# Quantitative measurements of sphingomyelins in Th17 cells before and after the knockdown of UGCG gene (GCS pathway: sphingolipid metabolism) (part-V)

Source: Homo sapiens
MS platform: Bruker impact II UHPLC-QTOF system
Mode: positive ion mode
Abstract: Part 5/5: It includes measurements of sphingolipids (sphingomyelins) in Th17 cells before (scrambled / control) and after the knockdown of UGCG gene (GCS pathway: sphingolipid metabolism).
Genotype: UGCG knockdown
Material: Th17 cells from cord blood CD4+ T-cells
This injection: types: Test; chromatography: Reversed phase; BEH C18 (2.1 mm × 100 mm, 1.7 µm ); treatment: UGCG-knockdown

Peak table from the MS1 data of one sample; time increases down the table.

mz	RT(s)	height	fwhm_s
372.271	206	3.7e3	4
1066.774	206	3.6e3	4
754.500	206	2.3e3	5
436.245	206	1.3e3	6
1082.747	206	1.3e3	4
475.427	206	1.2e3	5
775.447	206	1.1e3	5
1065.776	206	1.0e3	3
344.314	206	9.6e2	5
699.531	206	9.6e2	4
370.350	206	8.9e2	4
781.579	206	8.8e2	5
390.281	206	8.7e2	4
598.487	206	7.5e2	5
760.575	206	4.6e3	4
405.349	206	3.3e3	6
440.312	206	2.4e3	3
468.290	206	1.8e3	8
464.312	206	1.5e3	5
311.293	207	2.3e3	5
430.179	207	1.9e3	8
672.417	207	1.4e3	6
260.239	207	9.6e2	5
446.152	207	7.8e2	7
694.462	207	4.5e3	5
295.298	207	2.8e3	4
255.230	207	1.9e3	8
471.205	207	1.3e3	8
458.381	207	1.1e3	6
511.146	207	9.4e2	7
411.315	207	7.4e2	6
399.392	208	5.2e3	5
676.452	208	1.8e3	7
427.242	208	1.5e3	10
646.408	208	1.5e3	11
484.264	208	1.4e3	11
335.290	208	8.1e2	4
270.241	208	7.4e2	5
353.339	208	5.3e3	5
554.173	208	3.5e3	4
355.068	208	2.2e3	4
519.136	208	1.5e3	4
402.282	208	1.2e3	3
473.204	208	9.4e2	8
575.103	209	2.0e3	4
655.502	209	1.8e3	11
554.460	209	1.4e3	4
458.270	209	1.1e3	4
418.278	209	1.0e3	4
356.068	209	9.8e2	4
538.148	209	9.0e2	3
379.774	209	8.2e2	6
537.147	210	1.1e3	5
693.477	210	8.0e2	6
436.338	210	7.9e2	5
474.244	210	7.4e2	6
371.361	210	2.2e3	7
414.356	210	2.1e3	5
449.223	210	1.5e3	8
375.321	210	1.3e3	6
300.288	210	8.2e2	5
406.242	211	2.5e3	5
553.724	211	8.9e2	3
369.382	211	5.1e3	5
488.281	211	2.3e3	4
518.366	211	2.2e3	4
504.256	211	1.9e3	4
392.291	211	9.3e2	6
386.378	212	2.4e3	4
539.296	212	2.2e3	4
370.330	212	2.0e3	5
523.321	212	1.6e3	4
392.311	212	1.3e3	6
638.401	212	1.2e3	5
552.406	212	7.4e2	5
510.434	212	1.6e3	4
524.707	212	9.2e2	4
652.411	212	8.4e2	8
408.286	212	8.4e2	7
842.580	212	7.5e2	4
777.544	213	1.1e3	5
427.302	213	1.1e3	7
799.555	213	9.2e2	5
213.101	213	8.2e2	26
548.424	213	7.9e2	4
396.381	213	7.8e2	4
508.382	213	7.5e2	5
755.530	213	1.9e3	5
798.554	213	1.1e3	4
708.481	213	1.1e3	9
524.449	213	7.8e2	3
509.697	213	7.8e2	4
428.372	213	7.6e2	5
465.343	214	4.0e3	5
427.387	214	2.7e3	5
455.290	214	2.2e3	5
400.356	214	1.5e3	5
608.389	214	1.1e3	8
400.375	214	1.0e3	5
443.275	214	9.6e2	6
495.022	214	9.1e2	5
719.531	214	3.8e3	5
733.516	214	1.9e3	5
449.370	214	1.7e3	5
612.502	214	1.1e3	5
802.585	214	9.6e2	4
568.439	214	7.4e2	10
711.504	215	2.8e3	4
666.432	215	2.3e3	5
622.405	215	8.5e2	7
754.529	215	7.6e2	5
710.501	215	7.5e2	6
562.325	216	1.7e3	5
546.351	216	1.5e3	5
689.491	216	3.3e3	5
388.391	216	1.4e3	4
577.444	216	9.1e2	5
385.377	217	4.9e3	5
667.477	217	3.8e3	4
359.210	217	2.2e3	5
278.243	217	1.9e3	5
469.292	217	9.1e2	6
473.301	217	2.3e3	4
435.367	217	1.6e3	5
550.384	217	1.4e3	4
466.408	217	1.3e3	5
294.216	217	7.4e2	7
480.388	217	7.3e2	9
230.210	218	5.7e3	4
645.464	218	4.6e3	5
680.447	218	2.8e3	5
355.068	218	2.1e3	5
282.277	218	1.9e3	6
375.205	218	1.1e3	5
457.327	218	1.1e3	5
568.476	218	1.4e3	5
294.238	218	1.3e3	4
411.249	218	1.3e3	6
318.184	218	1.0e3	5
436.365	218	8.5e2	9
424.280	219	3.7e3	4
398.247	219	1.8e3	4
636.456	219	1.3e3	5
360.291	219	1.2e3	5
417.334	219	1.2e3	6
351.248	219	1.0e3	5
1047.549	219	1.0e3	4
689.519	219	9.9e2	5
342.281	219	7.3e2	5
623.451	219	4.7e3	5
408.306	219	1.6e3	4
382.273	219	1.3e3	5
428.268	219	1.1e3	6
670.507	219	1.0e3	5
367.222	219	1.0e3	5
700.449	219	8.2e2	7
704.483	219	7.7e2	7
445.118	220	2.4e3	4
626.481	220	1.3e3	5
716.425	220	1.1e3	5
504.304	220	1.1e3	3
601.438	220	4.6e3	5
666.468	220	1.1e3	13
228.984	220	8.2e2	113
497.465	221	3.8e3	5
519.447	221	2.6e3	5
535.421	221	1.7e3	3
387.213	221	1.0e3	6
724.497	221	8.2e2	9
579.425	221	5.3e3	4
722.496	221	3.2e3	5
706.520	221	1.5e3	6
606.466	221	1.1e3	4
313.272	222	4.3e3	5
331.282	222	4.2e3	4
270.277	222	2.5e3	6
582.455	222	1.4e3	5
401.207	222	2.7e3	7
406.249	222	1.7e3	4
407.253	222	8.2e2	4
466.199	222	8.1e2	6
557.411	223	4.2e3	4
590.405	223	1.0e3	4
269.246	223	7.8e2	9
247.131	223	7.5e2	6
364.340	223	5.0e3	5
369.296	223	1.0e3	6
598.486	223	8.1e2	9
535.399	224	3.8e3	5
538.429	224	2.1e3	4
524.449	224	1.1e3	5
576.403	224	9.5e2	8
405.355	224	9.1e2	5
402.210	224	7.6e2	8
460.413	224	7.5e2	12
424.280	224	5.4e3	4
395.254	224	5.2e3	5
447.157	224	3.1e3	5
341.243	224	3.0e3	5
379.280	224	2.6e3	6
357.298	224	1.7e3	8
854.575	224	1.1e3	7
748.509	224	1.0e3	9
325.269	225	4.1e3	6
513.385	225	3.2e3	4
320.314	225	1.8e3	4
561.051	225	8.6e2	6
575.727	225	8.0e2	7
832.561	225	1.0e3	6
539.432	225	7.7e2	5
664.452	226	3.8e3	6
635.486	226	9.0e2	4
666.970	226	7.7e2	4
491.372	226	2.3e3	5
494.403	226	2.1e3	4
927.498	226	8.8e2	4
281.244	227	1.5e3	5
474.311	227	1.0e3	4
332.160	227	9.1e2	35
348.272	227	3.8e3	6
370.255	227	2.5e3	8
534.247	227	1.7e3	4
510.434	227	1.3e3	9
481.289	227	1.3e3	6
507.323	227	8.8e2	4
450.376	228	2.0e3	5
594.410	228	1.9e3	4
469.358	228	1.8e3	4
406.242	228	1.6e3	4
554.460	228	1.3e3	9
788.534	228	1.3e3	6
518.274	228	1.3e3	5
920.682	228	1.0e3	5
306.224	228	9.9e2	5
520.469	228	9.0e2	14
429.087	228	7.6e2	8
512.267	228	7.4e2	4
326.207	228	2.7e3	36
398.247	228	2.5e3	5
382.273	228	2.2e3	4
810.549	228	1.5e3	8
433.350	228	1.0e3	4
422.212	229	9.5e2	4
363.249	229	2.4e3	5
379.223	229	2.3e3	4
510.390	229	1.8e3	5
876.657	229	1.5e3	4
466.408	229	1.4e3	9
643.482	229	7.4e2	5
620.427	230	2.0e3	8
458.470	230	1.8e3	4
389.324	230	9.8e2	5
664.506	230	8.1e2	6
703.535	230	4.8e3	6
766.523	230	2.1e3	8
466.327	230	2.1e3	5
447.346	230	1.4e3	5
406.352	230	1.1e3	4
663.448	230	8.0e2	28
420.294	231	3.0e3	4
716.424	231	1.7e3	6
411.305	231	1.4e3	5
621.769	231	7.8e2	5
457.305	231	7.5e2	5
458.249	231	5.8e3	4
340.392	231	5.7e3	5
442.276	231	4.7e3	4
832.631	231	1.8e3	5
700.449	231	1.6e3	5
355.068	231	1.5e3	3
633.146	231	9.0e2	3
607.093	231	8.4e2	6
446.118	231	7.8e2	3
371.099	232	4.2e3	4
649.121	232	2.5e3	3
445.118	232	1.6e3	4
422.382	232	1.2e3	7
593.155	232	1.1e3	4
223.061	232	8.9e2	4
581.284	232	8.0e2	3
622.440	232	7.6e2	7
412.262	232	4.3e3	5
396.289	232	2.6e3	6
788.606	232	2.2e3	5
744.509	232	2.1e3	6
374.323	232	2.0e3	5
429.295	232	1.8e3	4
722.997	232	1.7e3	6
307.032	232	1.6e3	8
356.296	232	1.4e3	5
395.254	233	4.5e3	5
722.495	233	4.4e3	6
213.183	233	3.8e3	5
357.298	233	3.3e3	4
413.322	233	2.6e3	4
374.307	233	2.4e3	5
476.304	233	7.7e2	34
345.299	233	7.6e2	4
379.280	233	2.5e3	5
393.184	233	1.7e3	11
592.418	233	1.4e3	4
367.280	233	1.3e3	5
612.502	233	1.2e3	6
383.254	233	8.8e2	6
310.911	233	8.1e2	56
700.482	234	1.9e3	7
468.343	234	1.3e3	4
415.222	234	1.1e3	9
577.743	234	1.1e3	5
394.327	234	8.0e2	5
663.540	234	7.7e2	5
377.267	234	7.4e2	7
372.255	234	4.2e3	12
361.329	234	3.4e3	8
647.566	234	1.5e3	4
563.067	234	1.4e3	5
500.297	234	9.6e2	5
381.239	234	9.1e2	3
987.549	234	8.8e2	5
484.322	234	8.3e2	6
857.598	234	8.0e2	5
256.904	234	7.7e2	19
691.488	235	3.3e3	4
744.580	235	3.0e3	5
452.517	235	2.9e3	4
675.514	235	2.6e3	4
625.584	235	1.2e3	4
315.287	235	1.1e3	7
295.297	235	9.1e2	4
383.311	235	7.7e2	10
393.275	235	7.6e2	5
488.352	235	7.3e2	5
379.316	235	1.8e3	4
813.570	235	1.7e3	5
678.970	235	1.2e3	6
835.584	235	1.2e3	5
395.290	236	2.4e3	4
646.443	236	9.9e2	10
444.329	236	7.5e2	13
971.558	236	3.8e3	4
700.554	236	3.2e3	5
792.562	236	1.1e3	5
636.419	236	9.0e2	4
533.716	237	2.0e3	4
548.393	237	1.7e3	5
283.261	237	1.2e3	9
950.628	237	1.1e3	5
382.344	237	2.8e3	5
791.558	237	2.2e3	5
241.251	237	2.2e3	5
519.041	237	1.7e3	5
433.342	237	9.0e2	5
595.442	237	8.7e2	4
972.561	238	2.1e3	5
579.467	238	1.3e3	4
580.438	238	7.3e2	5
656.528	238	4.0e3	4
769.545	238	3.0e3	5
395.386	238	1.9e3	6
634.944	238	7.6e2	7
656.456	239	1.4e3	6
747.532	239	4.2e3	4
504.365	239	1.8e3	5
328.319	239	9.3e2	4
826.584	239	8.0e2	6
670.542	240	9.4e2	5
612.502	240	4.3e3	4
489.692	240	1.3e3	4
469.292	240	8.6e2	6
647.447	240	8.1e2	12
480.424	241	1.8e3	6
497.195	241	1.4e3	5
382.176	241	2.6e3	3
455.332	241	1.4e3	4
411.198	241	1.3e3	5
439.142	241	8.6e2	4
317.184	241	8.4e2	4
316.186	241	7.5e2	17
463.142	242	2.5e3	4
422.116	242	1.9e3	4
301.209	242	1.6e3	4
341.150	242	1.5e3	3
471.306	242	1.3e3	5
646.478	242	1.2e3	3
398.150	242	1.1e3	3
430.180	242	1.1e3	4
471.205	242	8.3e2	5
279.228	242	1.2e3	4
499.193	242	1.2e3	6
387.213	242	1.1e3	18
612.429	242	8.4e2	6
475.015	242	7.4e2	4
568.475	243	5.4e3	5
439.315	243	1.4e3	4
273.007	243	1.1e3	29
626.517	243	1.3e3	6
365.301	243	8.7e2	4
306.275	243	7.9e2	11
353.244	244	1.4e3	5
345.183	244	1.2e3	4
